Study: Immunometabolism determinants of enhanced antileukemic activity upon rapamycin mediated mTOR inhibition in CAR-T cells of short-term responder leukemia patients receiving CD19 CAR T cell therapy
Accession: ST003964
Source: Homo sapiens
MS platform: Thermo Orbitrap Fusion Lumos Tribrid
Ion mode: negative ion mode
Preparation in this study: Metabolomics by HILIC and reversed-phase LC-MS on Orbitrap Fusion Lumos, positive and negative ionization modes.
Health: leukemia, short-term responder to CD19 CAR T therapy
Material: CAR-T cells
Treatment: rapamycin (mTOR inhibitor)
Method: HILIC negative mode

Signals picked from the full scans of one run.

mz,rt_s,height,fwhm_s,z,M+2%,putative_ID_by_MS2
116.9287,261,7.5e6,4,-,-,
122.9759,261,5.6e6,2,-,-,C2H3O4S-
158.9391,261,8.1e6,10,-,-,
122.0841,264,4.6e6,3,-,-,
155.0018,264,1.6e6,5,-,-,
160.9356,264,1.3e6,65,-,-,
122.0841,266,4.5e6,3,-,-,
112.9857,268,1.1e7,6,-,-,C2F3O2-
122.0840,269,4.6e6,8,-,-,
155.0018,269,1.6e6,8,-,-,
158.9391,270,7.9e6,15,-,-,
141.0169,274,1.6e6,37,-,-,
155.0018,277,1.6e6,4,-,-,
122.0841,278,4.2e6,3,-,-,
155.0018,279,1.6e6,3,-,-,
122.0841,281,4.2e6,2,-,-,
155.0018,282,1.6e6,6,-,-,
158.9391,285,7.7e6,5,-,-,
122.0841,286,4.3e6,3,-,-,
158.9391,289,7.2e6,9,-,-,
155.0018,289,1.6e6,6,-,-,
122.0841,293,4.3e6,3,-,-,
155.0018,294,1.5e6,2,-,-,
94.9808,294,8.4e5,187,-,-,CH3O3S-
158.9391,297,6.9e6,4,-,-,
122.0840,297,4.7e6,3,-,-,
155.0018,298,1.4e6,4,-,-,
122.0840,299,4.7e6,4,-,-,
181.0718,301,5.3e5,15,1,-,C6H13O6-
112.9857,302,1.1e7,106,-,-,C2F3O2-
87.0088,306,5.2e5,3,1,-,C3H3O3-
178.0510,311,1.6e6,36,-,-,4-Acetamidobenzoic acid; C9H9NO3 [M-H]-
750.5448,315,7.4e5,18,-,-,C43H78NO7P [M-H]-
87.0088,315,6.4e5,7,1,-,C3H3O3-
94.9808,315,9.1e5,136,-,-,CH3O3S-
87.0088,317,6.9e5,3,-,-,C3H3O3-
748.5293,321,5.7e5,24,1,-,C43H76NO7P [M-H]-
87.0088,322,6.9e5,4,-,-,C3H3O3-
119.0170,323,7.6e5,9,-,-,
87.0088,324,7.1e5,7,-,-,C3H3O3-
243.0623,324,6.3e5,16,-,-,
112.0517,324,6.6e5,19,-,-,
122.9757,326,9.7e6,121,-,-,C2H3O4S-
722.5141,329,1.1e6,17,1,-,C41H74NO7P [M-H]-
122.0840,332,8.9e6,43,-,-,
79.9574,332,5.6e5,148,-,-,
123.0873,334,5.1e5,44,-,-,
119.0170,340,7.2e5,8,-,-,
135.0312,340,6.4e6,17,-,-,C5H3N4O-
119.0170,343,7.4e5,2,-,-,
119.0170,348,8.6e5,6,-,-,
766.5404,351,9.6e5,16,1,-,
792.5761,356,5.6e5,13,1,-,
158.9391,367,6.0e6,36,-,-,
155.0018,367,1.6e6,54,-,-,
158.9391,371,6.0e6,8,-,-,
158.9391,380,6.1e6,26,-,-,
141.0169,380,1.5e6,90,-,-,
85.0044,380,9.8e5,14,-,-,C2HN2O2-
102.0098,380,5.8e5,2,-,-,
744.5559,384,1.0e6,19,1,14,
742.5405,384,6.4e5,19,-,-,
141.0170,389,1.4e6,3,-,-,
112.9857,390,1.0e7,3,-,-,C2F3O2-
87.0088,390,4.5e6,3,-,-,C3H3O3-
141.0170,391,1.5e6,3,-,-,
87.0088,399,4.6e6,3,-,-,C3H3O3-
141.0170,399,1.5e6,3,-,-,
155.0018,403,1.6e6,37,-,-,
119.0350,406,1.1e6,305,-,-,
158.9391,406,5.1e6,5,-,-,
87.0088,406,4.3e6,22,1,-,C3H3O3-
155.0018,408,1.5e6,2,-,-,
155.0018,414,1.8e6,5,-,-,
158.9391,418,4.0e6,3,-,-,
141.0171,419,1.7e6,50,-,-,
155.0018,419,1.6e6,3,-,-,
158.9391,422,3.6e6,8,-,-,
155.0018,423,1.6e6,8,-,-,
119.0170,423,1.3e6,124,-,-,
159.0299,425,6.9e5,61,-,-,
87.0088,429,3.7e6,8,-,-,C3H3O3-
117.0193,429,9.2e5,64,-,-,
99.0088,429,7.7e5,37,-,-,C4H3O3-
99.0088,430,8.0e5,26,-,-,C4H3O3-
155.0018,433,1.5e6,39,-,-,
112.9857,437,6.2e6,5,-,-,C2F3O2-
87.0088,437,3.3e6,22,-,-,C3H3O3-
240.9696,438,7.6e5,26,1,-,
217.0030,441,1.9e6,43,1,-,
234.9758,441,1.4e6,31,-,-,
236.9713,441,5.2e5,33,-,-,
146.9660,453,5.0e5,47,-,-,
141.0170,454,1.3e6,5,-,-,
157.0367,459,2.3e6,8,1,-,Allantoin; C4H6N4O3 [M-H]-
112.9857,460,5.2e6,7,-,-,C2F3O2-
112.9856,475,4.5e6,34,-,-,C2F3O2-
151.0262,481,8.1e5,5,1,-,
761.5824,484,1.5e6,3,1,10,
124.9914,496,3.3e6,9,1,5,
141.0169,505,8.2e5,10,-,-,
158.9391,512,1.7e6,4,-,-,
134.8947,513,1.0e7,4,-,-,
136.8918,513,3.4e6,2,-,-,
197.8080,513,2.8e6,3,-,-,
195.8111,513,2.5e6,3,-,-,
267.0734,513,2.1e6,5,1,1,
199.8050,513,1.3e6,3,-,-,
135.8948,513,1.2e6,2,1,30,
153.8687,513,1.1e6,3,-,-,
263.9498,513,8.7e5,3,1,32,
155.8658,513,6.8e5,3,-,-,
132.9003,513,5.5e5,4,-,-,
92.9281,514,6.5e5,3,-,-,
223.0289,514,5.6e5,3,-,-,
255.8222,514,1.6e6,4,-,-,
257.8192,514,1.4e6,4,-,-,
162.8392,515,5.4e5,9,1,34,
158.9391,515,1.2e6,7,-,-,
156.9123,521,9.4e5,6,-,-,
70.9461,522,6.9e5,9,-,-,
134.8655,522,6.4e5,4,-,-,
132.8679,522,5.9e5,5,-,-,
70.9461,523,7.3e5,2,-,-,
70.9461,525,8.7e5,10,-,-,
75.0088,525,7.9e5,5,-,-,
72.9431,525,7.8e5,17,-,-,
156.9124,526,1.9e6,6,-,-,
134.8655,526,1.1e6,4,-,-,
132.8679,526,1.1e6,4,-,-,
121.0445,526,6.9e5,6,1,1,
151.0708,526,6.7e5,8,-,-,
75.0089,527,9.4e5,2,1,-,
158.9100,528,1.8e6,8,-,-,
158.9390,528,1.3e6,2,-,-,
75.0088,528,9.2e5,28,1,-,
135.8948,528,5.5e5,2,-,-,
112.9226,529,7.6e5,30,-,-,
134.8948,529,6.8e6,3,-,-,
160.8421,530,7.8e5,11,-,-,
162.8392,530,7.3e5,12,1,28,
156.9124,531,2.2e6,8,-,-,
255.8223,532,2.0e6,5,-,-,
257.8192,532,2.0e6,5,-,-,
259.8161,532,7.1e5,5,-,-,
92.9281,533,8.1e5,25,-,-,
94.9251,533,5.5e5,25,-,-,
134.8947,534,1.1e7,6,-,-,
136.8918,534,3.9e6,6,-,-,
135.8948,534,1.3e6,6,1,33,
128.9993,534,5.8e5,6,-,-,
197.8080,534,5.0e6,15,1,48,
195.8111,534,4.0e6,16,-,-,
153.8687,534,1.8e6,6,-,-,
225.0261,534,8.7e5,11,1,30,
223.0290,534,8.7e5,12,-,-,
201.8021,534,5.1e5,15,-,-,
134.8948,536,1.1e7,5,-,-,
136.8918,536,3.8e6,5,-,-,
135.8948,536,1.2e6,9,-,-,
132.9003,536,5.7e5,18,-,-,
155.8658,537,1.2e6,12,-,-,
153.8687,538,1.7e6,6,-,-,
89.0245,539,3.4e6,2,-,-,C3H5O3-
89.0245,540,8.5e6,3,-,-,C3H5O3-
89.0244,542,1.4e7,3,1,1,C3H5O3-
158.9100,545,1.1e6,10,-,-,
116.9286,545,2.1e6,26,-,-,
263.9498,546,5.1e5,21,-,-,
153.8687,546,1.1e6,6,-,-,
141.0170,547,5.7e5,24,-,-,
215.0327,552,2.8e6,9,1,33,
103.0037,552,2.1e6,5,1,1,
218.1033,554,9.2e5,4,1,-,pantothenic acid; C9H17NO5 [M-H]-
89.0245,554,3.7e6,4,-,-,C3H5O3-
116.9286,556,2.3e6,6,-,-,
156.9123,556,1.1e6,13,-,-,
158.9100,557,8.5e5,14,-,-,
158.9391,558,1.1e6,13,-,-,
89.0244,559,5.9e6,9,1,-,C3H5O3-
171.0663,560,7.2e5,4,1,-,C8H11O4-
119.0350,560,6.2e5,25,-,-,
182.9886,562,1.1e6,65,-,-,C3HF6O2-
92.9280,562,5.9e5,13,-,-,
208.9345,563,1.6e6,34,-,-,
210.9313,565,8.3e5,27,-,-,
112.9857,565,3.2e6,40,-,-,C2F3O2-
89.0244,566,4.6e6,2,-,-,C3H5O3-
141.0169,566,1.3e6,14,-,-,
286.9119,566,8.7e5,17,-,-,
89.0245,567,4.1e6,3,-,-,C3H5O3-
116.9286,567,2.3e6,3,-,-,
156.9124,569,9.8e5,18,-,-,
158.9100,569,7.4e5,57,-,-,
232.9247,569,6.7e5,17,-,-,
158.9391,571,1.2e6,21,1,1,
112.9856,576,3.2e6,23,1,-,C2F3O2-
223.0394,576,5.4e5,14,1,-,C6H11N2O5S-
165.0750,578,3.5e7,8,1,-,
148.0486,578,1.1e6,7,1,-,
